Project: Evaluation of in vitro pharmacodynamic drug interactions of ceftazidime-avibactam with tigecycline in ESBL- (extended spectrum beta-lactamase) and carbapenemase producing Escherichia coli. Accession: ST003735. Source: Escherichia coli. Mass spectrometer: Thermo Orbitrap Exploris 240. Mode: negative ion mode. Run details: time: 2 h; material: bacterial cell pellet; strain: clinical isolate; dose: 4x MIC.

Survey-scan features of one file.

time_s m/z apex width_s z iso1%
113 141.0171 9.0e5 19 - -
114 214.1451 8.8e5 7 1 12
114 187.0978 3.4e5 6 1 11
114 325.3115 9.0e4 60 - -
114 550.3249 5.3e4 11 - -
114 255.2418 5.3e4 6 - -
115 136.8633 2.0e5 3 - -
115 255.2243 9.4e4 19 - -
116 102.0561 8.2e4 60 - -
116 710.4245 5.9e4 43 - -
116 659.9492 5.9e4 6 - -
116 343.2436 5.8e4 6 - -
116 141.0171 9.8e5 3 - -
116 125.0609 1.1e5 7 - -
116 292.1920 5.0e4 141 - -
117 157.1236 1.8e6 16 - -
117 378.2171 7.1e4 6 - -
117 323.2957 4.6e4 44 - -
117 132.8680 9.0e5 7 - -
117 342.2402 2.6e5 8 - -
117 228.2051 1.8e5 75 - -
118 255.2405 5.5e4 30 - -
118 138.8603 5.0e4 40 - -
119 185.1185 2.7e5 8 1 11
119 141.0171 1.1e6 3 - -
119 136.8633 2.4e5 18 - -
119 147.0123 6.6e4 6 - -
119 76.6114 6.2e4 17 - -
119 180.0371 5.2e4 5 - -
119 241.0306 4.8e4 23 - -
119 367.3586 4.5e4 56 - -
120 254.2208 6.3e5 243 1 16
120 109.0408 2.5e5 3 - -
120 107.0364 1.7e5 3 - -
120 132.0569 1.6e5 4 - -
120 92.0255 9.8e4 4 - -
120 99.0089 8.5e4 6 - -
120 147.0678 6.0e4 6 - -
120 186.0786 5.9e4 6 - -
120 110.0361 5.9e4 6 - -
